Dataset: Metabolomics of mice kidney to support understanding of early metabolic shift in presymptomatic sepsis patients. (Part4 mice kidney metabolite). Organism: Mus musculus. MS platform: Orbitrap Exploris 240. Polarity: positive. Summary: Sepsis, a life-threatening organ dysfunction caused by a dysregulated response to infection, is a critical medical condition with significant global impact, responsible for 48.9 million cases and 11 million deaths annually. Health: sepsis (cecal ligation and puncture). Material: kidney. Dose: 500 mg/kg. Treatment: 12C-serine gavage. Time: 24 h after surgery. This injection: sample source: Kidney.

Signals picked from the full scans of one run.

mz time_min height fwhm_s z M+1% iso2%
73.065 0.04 4.6e6 6 - - -
203.223 0.91 5.8e7 3 1 10 -
129.139 0.92 5.9e6 3 1 7 -
146.165 0.96 1.4e7 4 1 7 -
72.081 1.04 1.1e7 3 1 4 -
207.051 1.08 9.1e6 3 1 6 6
191.077 1.08 7.2e6 3 1 6 -
242.925 1.08 6.4e6 2 - - -
223.025 1.08 4.1e6 2 1 7 -
226.951 1.08 4.1e6 3 - - -
258.899 1.08 4.0e6 2 - - -
90.977 1.08 3.6e6 3 - - -
169.095 1.09 1.0e7 4 - - -
122.924 1.09 7.5e6 2 - - -
180.904 1.09 6.9e6 3 - - -
196.878 1.09 4.9e6 3 - - -
164.930 1.09 4.0e6 3 - - -
147.113 1.10 1.8e7 4 1 6 -
130.086 1.10 7.5e6 4 1 7 -
112.896 1.10 3.7e6 2 - - -
203.053 1.11 1.7e7 3 1 7 -
219.027 1.11 9.1e6 3 - - -
205.155 1.11 2.9e6 3 1 9 -
106.050 1.12 6.5e6 3 1 4 -
198.097 1.12 4.9e6 3 1 6 1
241.031 1.12 3.3e6 4 1 5 8
156.077 1.14 5.2e7 4 1 7 -
126.022 1.14 3.1e7 3 1 2 5
110.071 1.14 1.4e7 4 1 6 -
189.160 1.14 1.2e7 3 1 9 -
170.092 1.14 6.2e6 3 - - -
134.045 1.14 4.4e6 3 1 5 -
148.004 1.14 3.5e6 3 - - -
133.061 1.14 3.1e6 3 1 5 -
184.073 1.15 9.8e7 3 1 5 1
113.000 1.15 7.3e6 3 1 1 -
175.144 1.17 7.3e6 3 1 8 -
272.089 1.17 7.2e6 3 1 8 -
147.076 1.18 1.2e7 3 1 6 -
227.114 1.19 4.3e6 3 1 9 -
120.102 1.20 2.8e8 3 1 0 -
121.105 1.20 1.5e7 4 1 2 -
74.060 1.20 3.6e6 3 - - -
175.119 1.21 8.7e7 3 1 7 -
102.091 1.21 3.1e7 4 1 5 -
258.110 1.22 4.5e7 3 1 9 1
130.050 1.22 8.8e6 5 1 5 -
192.123 1.22 7.0e6 3 1 7 -
170.092 1.23 1.1e7 3 1 8 -
198.124 1.23 4.2e6 3 1 12 -
157.170 1.23 3.0e6 3 1 12 -
264.108 1.23 2.9e6 3 - - -
104.107 1.28 5.5e8 5 1 0 -
105.110 1.28 2.9e7 5 1 3 -
221.186 1.29 3.3e7 3 1 10 1
118.086 1.30 7.0e7 5 1 5 -
246.156 1.32 1.7e7 3 1 9 -
173.042 1.32 4.6e6 3 - - -
118.061 1.33 4.0e6 3 - - -
198.089 1.34 5.6e7 3 1 6 1
187.037 1.34 3.2e7 3 1 5 1
113.000 1.34 2.9e7 3 1 1 1
218.114 1.34 5.3e6 3 1 10 -
613.015 1.34 3.4e6 2 - - -
209.019 1.34 3.4e6 3 - - -
373.066 1.34 2.9e6 3 - - -
246.181 1.35 9.2e6 3 1 12 -
104.071 1.36 1.9e7 3 1 4 -
87.044 1.36 9.0e6 3 1 4 -
86.060 1.36 5.0e6 3 - - -
170.092 1.36 3.4e6 3 - - -
171.169 1.40 3.3e8 4 1 8 1
103.039 1.40 8.7e6 2 1 4 -
170.163 1.40 4.0e6 4 - - -
162.112 1.41 3.5e8 3 1 7 -
188.176 1.42 3.2e6 3 1 11 -
70.065 1.46 3.1e7 2 1 4 -
116.070 1.48 1.7e8 4 1 0 -
70.065 1.48 3.3e7 3 1 4 -
117.074 1.48 9.9e6 3 1 2 -
400.117 1.48 5.9e6 3 1 17 4
137.071 1.49 2.9e6 3 1 7 -
236.113 1.50 3.7e6 3 1 9 -
120.102 1.51 3.2e6 3 - - -
176.128 1.52 3.2e6 3 1 8 -
114.066 1.54 2.9e7 2 1 4 -
132.077 1.56 1.6e8 3 1 0 -
189.135 1.56 1.1e7 3 1 7 -
246.181 1.56 8.0e6 2 1 11 -
133.080 1.56 7.3e6 3 1 1 -
263.146 1.56 7.3e6 3 1 8 -
90.055 1.56 5.7e6 3 1 3 -
146.117 1.56 5.1e6 2 1 6 -
219.097 1.56 4.1e6 2 1 7 -
144.102 1.56 3.3e6 4 1 6 -
255.145 1.59 4.3e6 3 1 12 -
134.117 1.60 4.1e7 3 1 0 -
230.096 1.62 2.6e7 3 1 9 4
161.092 1.65 4.0e6 4 1 7 -
144.065 1.65 3.1e6 4 1 6 -
141.066 1.74 3.7e6 4 1 6 -
203.150 1.77 5.1e7 3 1 8 -
281.107 1.78 2.8e6 3 1 12 5
187.108 1.79 3.5e6 4 1 9 -
360.224 1.81 5.5e6 3 1 17 2
72.081 1.82 4.4e7 2 1 4 -
253.129 1.82 3.2e6 3 1 11 -
118.086 1.83 3.9e7 3 1 0 -
72.081 1.86 3.5e7 3 1 5 -
278.153 1.86 3.2e6 3 1 11 4
265.112 1.88 3.0e7 3 1 13 4
122.071 1.88 5.4e6 2 1 6 -
198.209 1.89 9.9e6 3 2 26 -
205.118 1.91 7.2e6 3 1 9 1
224.128 1.91 6.9e6 8 1 13 1
274.187 1.92 1.5e7 3 1 11 1
162.076 1.94 2.1e7 3 1 7 1
116.071 1.94 5.3e6 4 1 6 -
130.050 1.94 4.9e6 3 1 6 -
205.100 2.01 1.5e7 4 1 9 5
162.076 2.08 5.4e6 3 1 7 -
144.065 2.08 3.4e6 3 1 7 -
232.165 2.09 3.2e6 4 1 10 1
160.133 2.16 4.7e7 4 1 9 -
246.145 2.16 7.1e6 4 1 9 1
219.134 2.21 7.0e6 4 1 9 1
150.058 2.34 2.4e7 4 1 6 5
133.032 2.34 7.4e6 4 1 6 5
104.053 2.34 5.1e6 4 1 5 4
274.187 2.41 2.9e6 4 1 11 1
204.123 2.47 2.7e7 4 1 10 1
260.197 2.50 4.1e6 4 1 12 1
161.092 2.50 3.0e6 4 1 6 -
130.050 2.64 1.3e7 4 1 5 1
260.197 2.74 1.1e7 4 1 13 1
269.161 2.79 5.2e6 5 1 13 1
187.058 2.86 3.3e6 6 1 7 1
247.129 3.06 3.6e6 5 1 11 1
189.123 3.09 7.0e6 5 1 9 1
132.102 3.84 1.8e7 5 1 7 -
142.165 4.04 1.7e7 6 1 7 1
96.159 4.04 8.6e6 6 1 5 -
260.172 4.10 3.5e6 6 1 10 1
86.096 4.16 1.5e7 2 - - -
132.102 4.20 4.8e7 6 1 6 -
86.096 4.20 3.6e7 6 1 5 -
367.143 4.26 3.4e6 3 1 17 4
219.134 4.27 3.5e6 4 1 10 -
137.046 4.30 7.3e7 4 1 5 -
159.028 4.30 7.6e6 4 1 5 -
273.084 4.30 3.0e6 4 1 10 -
295.066 4.30 2.9e6 4 1 10 -
224.128 4.31 1.9e7 6 1 13 1
232.129 4.31 4.0e6 3 1 9 1
288.203 4.33 1.1e7 3 1 13 1
248.149 4.33 6.4e6 3 1 11 1
382.717 4.33 5.8e6 3 2 38 -
264.101 4.41 4.2e6 3 1 9 5
246.145 4.41 2.8e6 3 1 9 -
182.081 4.42 3.2e7 3 1 10 -
219.134 4.42 1.8e7 3 1 10 1
165.055 4.42 1.3e7 3 1 10 -
136.076 4.42 5.8e6 3 1 9 -
338.182 4.43 1.5e7 3 1 14 2
292.651 4.43 2.8e6 3 2 35 -
288.203 4.44 6.6e7 3 1 13 1
473.932 4.44 4.2e6 3 3 67 -
710.395 4.44 2.9e6 3 2 65 -
328.169 4.46 2.9e6 3 2 34 -
269.161 4.48 6.1e6 4 1 12 -
221.095 4.48 3.9e6 3 1 8 -
345.225 4.48 3.8e6 3 1 14 -
202.180 4.52 4.7e7 3 1 12 -
282.120 4.53 7.8e6 3 1 11 -
204.134 4.55 5.1e6 3 1 9 -
343.725 4.55 2.8e6 3 2 33 -
248.149 4.56 1.9e7 3 1 12 -
384.551 4.56 1.1e7 3 3 58 -
213.123 4.56 5.6e6 18 - - -
431.261 4.56 3.9e6 3 1 19 -
576.323 4.56 3.3e6 3 2 61 -
247.129 4.56 3.0e6 3 1 14 -
187.108 4.56 2.8e6 3 1 9 -
153.041 4.57 5.9e6 3 1 6 -
381.230 4.59 1.3e7 3 2 39 -
260.160 4.59 1.2e7 3 1 11 -
254.489 4.59 4.0e6 3 3 37 -
175.108 4.60 8.5e6 3 1 7 -
104.071 4.60 4.0e6 3 1 4 -
171.149 4.61 1.7e7 3 1 10 -
233.150 4.61 9.5e6 3 1 11 -
267.059 4.61 5.9e6 3 1 9 -
113.035 4.61 5.7e6 3 1 5 1
221.095 4.63 5.6e6 3 1 8 5
338.182 4.67 1.9e7 3 1 16 2
312.701 4.67 1.4e7 3 2 34 -
247.129 4.67 1.0e7 3 1 10 1
260.160 4.68 3.1e7 3 1 11 -
338.075 4.68 2.9e6 3 1 10 -
327.682 4.69 6.7e6 3 2 33 -
530.634 4.72 5.1e6 3 3 84 -
123.055 4.74 2.3e8 3 1 7 -
260.197 4.74 5.0e6 3 1 14 -
374.240 4.75 8.1e6 3 1 17 -
215.139 4.75 4.4e6 4 1 11 -
233.149 4.76 2.4e7 3 1 11 -
294.181 4.76 1.2e7 3 1 17 2
500.319 4.77 6.9e6 3 2 55 -
194.118 4.77 6.2e6 8 1 12 -
233.113 4.80 4.6e6 3 1 10 -
112.050 4.80 3.8e6 3 - - -
303.145 4.80 3.8e6 3 1 17 2
337.714 4.83 2.8e6 3 2 38 -
288.203 4.84 4.6e6 4 1 14 -
276.144 4.85 2.0e7 3 1 13 1
463.241 4.88 4.4e6 3 1 22 -
232.124 4.88 4.1e6 3 2 24 -
205.118 4.89 3.8e6 3 1 9 -
388.238 4.92 3.2e6 3 2 37 -
535.306 4.92 2.8e6 3 3 86 -
261.144 4.93 8.2e6 3 1 11 -
251.064 4.93 7.2e6 3 1 10 -
260.197 4.93 4.3e6 3 1 12 -
113.034 4.93 3.2e6 3 1 4 -
291.672 4.94 4.3e6 3 2 31 -
153.066 4.94 4.2e6 3 1 7 -
384.704 4.98 9.4e6 3 2 40 -
482.236 4.98 3.4e6 3 1 23 -
239.103 5.00 3.7e6 3 1 12 -
203.139 5.01 2.4e7 3 1 9 -
86.096 5.01 6.1e6 3 1 5 -
288.203 5.02 7.6e7 3 1 12 1
247.111 5.03 4.3e6 3 1 10 5
261.144 5.05 1.7e7 3 1 12 1
387.272 5.05 4.2e6 3 1 14 -
359.240 5.05 3.3e6 3 1 15 -
137.046 5.06 5.3e7 3 1 5 -
322.187 5.06 4.2e7 3 1 16 1
537.169 5.06 2.2e7 3 1 24 4
269.088 5.06 2.1e7 3 1 10 1
529.225 5.06 1.3e7 3 1 25 5
559.151 5.06 9.5e6 3 1 24 4
262.165 5.06 6.6e6 3 1 12 -
362.086 5.07 3.4e7 3 1 12 2
310.176 5.07 3.5e6 9 1 17 3
319.708 5.08 3.7e6 3 2 30 -
291.070 5.09 3.4e6 6 1 11 -
345.225 5.09 3.1e6 3 1 14 -
189.123 5.12 4.7e6 3 1 9 -
86.096 5.13 9.5e6 3 1 5 -
203.139 5.15 3.7e7 3 1 10 1
151.096 5.16 3.3e6 3 1 7 -
280.129 5.16 3.1e6 3 1 14 -
346.091 5.17 1.5e7 3 1 11 -
473.308 5.18 5.0e6 3 1 23 -
159.029 5.18 4.5e6 3 1 7 -
137.046 5.19 2.3e7 3 1 5 -
505.179 5.19 5.5e6 3 - - -
527.161 5.19 5.1e6 3 - - -
253.093 5.19 3.2e6 3 1 10 -
276.155 5.19 3.2e6 3 1 9 -
528.241 5.19 2.9e6 2 - - -
487.299 5.20 4.7e6 3 1 23 16
275.075 5.20 3.5e6 3 1 9 -
556.309 5.22 3.4e6 3 1 28 5
215.139 5.22 2.8e6 27 1 10 -
486.304 5.23 2.8e6 3 - - -
189.123 5.25 4.0e7 3 1 9 -
86.096 5.25 5.0e6 3 1 4 -
72.081 5.25 4.9e6 2 1 4 -
219.134 5.28 1.4e7 3 1 9 -
260.197 5.29 9.1e6 3 1 13 -
455.749 5.29 8.0e6 3 2 50 -
253.118 5.30 3.4e6 3 1 12 -
217.155 5.32 4.5e7 3 1 11 1
433.302 5.32 3.1e6 3 - - -
153.041 5.35 3.4e6 3 - - -
416.287 5.36 3.6e6 3 1 21 -
201.123 5.36 3.2e6 3 1 9 -
290.160 5.37 1.2e7 3 1 14 11
294.145 5.37 5.2e6 3 1 15 -
352.198 5.37 5.1e6 3 1 18 -
441.251 5.37 3.0e6 3 2 44 -
477.257 5.38 1.6e7 3 1 24 3
239.132 5.38 1.4e7 3 2 22 -
268.104 5.39 1.5e7 3 1 10 -
294.181 5.40 1.2e7 3 1 15 -
243.183 5.42 7.1e6 3 2 31 -
260.160 5.44 5.4e6 3 1 11 3
267.134 5.44 5.3e6 3 1 15 -
391.201 5.45 6.2e6 3 1 17 4
164.074 5.46 7.9e6 3 1 7 6
252.109 5.46 4.8e6 3 1 12 -
288.203 5.47 6.9e6 3 1 11 -
320.175 5.50 4.7e6 3 1 12 -
128.131 5.51 3.1e7 2 1 11 -
127.125 5.51 6.3e6 2 - - -
174.136 5.53 1.2e8 3 1 9 1
231.134 5.53 3.1e6 3 1 11 -
274.213 5.54 1.3e7 3 1 14 -
221.095 5.54 7.6e6 3 1 7 -
173.130 5.54 7.5e6 3 - - -
265.079 5.54 6.8e6 3 1 9 -
127.050 5.54 4.7e6 3 - - -
322.187 5.56 1.2e7 3 1 16 -
233.150 5.56 8.4e6 3 1 11 -
227.139 5.56 3.4e6 3 1 10 -
418.266 5.57 1.1e7 3 1 21 -
373.281 5.57 4.8e6 3 1 20 -
331.234 5.57 4.7e6 3 1 15 -
166.086 5.58 1.4e8 3 1 10 -
120.081 5.58 8.2e7 3 1 0 -
121.084 5.58 7.0e6 3 1 4 -
188.068 5.58 4.5e6 3 1 11 -
149.060 5.58 3.8e6 3 1 9 -
249.127 5.59 1.8e7 3 1 10 5
487.324 5.61 2.8e7 3 1 25 4
542.330 5.61 4.2e6 3 1 24 4
260.160 5.62 3.1e6 3 1 14 -
243.183 5.63 1.2e7 3 2 27 -
302.219 5.63 9.5e6 3 1 14 -
570.325 5.63 4.3e6 3 1 27 6
485.359 5.63 3.0e6 3 1 27 -
203.139 5.65 5.2e6 3 1 9 -
399.266 5.65 2.8e6 3 2 47 -
253.118 5.66 1.9e7 3 1 13 -
302.196 5.66 3.0e6 3 1 17 -
331.234 5.67 4.6e6 3 1 16 -
286.176 5.67 3.3e6 3 1 13 -
281.150 5.68 1.3e7 3 1 16 -
195.123 5.68 9.0e6 3 1 8 2
219.134 5.69 1.7e7 3 1 10 -
494.746 5.70 9.1e6 3 2 47 -
324.156 5.70 3.3e6 3 1 17 -
543.277 5.72 5.3e6 3 1 24 6
203.139 5.74 2.0e7 3 1 10 -
246.145 5.75 5.6e6 3 1 10 -
340.198 5.75 4.8e6 3 1 16 -
357.747 5.75 4.6e6 3 2 39 -
384.772 5.75 2.8e6 3 2 41 -
589.354 5.76 2.1e7 3 3 97 -
345.250 5.76 3.5e6 3 1 16 -
540.801 5.77 3.1e6 3 2 63 -
595.325 5.78 1.1e7 3 2 58 -
261.145 5.78 6.5e6 3 1 10 -
242.100 5.79 1.9e7 3 1 10 -
242.150 5.79 4.4e6 3 1 12 -
220.118 5.80 9.8e7 3 1 10 1
260.160 5.80 1.8e7 4 1 11 1
237.123 5.80 1.1e7 3 1 13 -
461.211 5.80 8.6e6 3 1 22 -
243.134 5.80 4.5e6 3 1 13 -
202.107 5.80 3.6e6 3 1 9 -
517.275 5.81 2.9e6 3 2 52 -
196.097 5.82 1.1e7 3 1 11 -
249.127 5.82 5.1e6 3 1 11 -
179.070 5.82 3.3e6 3 - - -
265.122 5.83 3.1e6 3 - - -
431.219 5.85 5.1e6 3 2 46 -
189.123 5.85 4.2e6 3 1 10 -
458.309 5.85 4.0e6 3 1 23 -
223.108 5.86 1.1e7 3 1 12 -
203.139 5.87 5.5e7 3 1 10 1
132.102 5.87 7.8e6 2 1 6 -
405.271 5.87 5.8e6 3 1 19 4
225.121 5.87 5.7e6 3 1 10 -
115.039 5.88 1.2e7 3 1 4 -
233.149 5.89 2.3e7 3 1 11 1
304.176 5.89 2.0e7 3 1 14 2
359.229 5.90 3.1e6 3 1 17 -
316.212 5.91 1.1e7 3 1 18 2
501.754 5.92 8.9e6 3 2 49 -
308.197 5.92 5.9e6 3 1 17 -
231.170 5.96 4.2e7 3 1 12 1
278.117 5.96 5.0e6 3 - - -
461.334 5.96 3.0e6 3 1 24 -
288.192 5.97 7.4e6 3 1 12 -
250.093 5.97 5.6e6 3 1 11 -
336.203 5.98 7.7e6 3 1 15 -
671.054 5.99 1.3e7 3 3 107 -
243.134 5.99 8.5e6 3 1 13 -
261.144 5.99 6.9e6 3 1 11 -
203.139 6.00 6.1e7 3 1 10 -
86.096 6.00 1.6e7 3 1 5 -
233.149 6.00 1.3e7 3 1 10 -
405.271 6.00 6.7e6 3 1 18 -
225.121 6.00 3.5e6 3 1 9 -
239.149 6.01 6.7e6 3 1 10 -
274.212 6.01 3.5e6 3 - - -
247.129 6.02 9.6e6 3 1 11 -
475.264 6.02 4.0e6 3 2 50 -
267.134 6.02 3.0e6 3 - - -
423.258 6.03 1.4e7 3 2 47 -
373.245 6.03 4.2e6 3 1 18 -
575.818 6.03 2.9e6 3 2 53 -
274.176 6.05 1.3e7 3 1 11 -
410.227 6.06 1.1e7 3 2 43 -
235.111 6.06 5.2e6 3 1 11 -
295.165 6.07 1.1e7 3 1 16 -
253.118 6.07 8.3e6 3 1 13 -
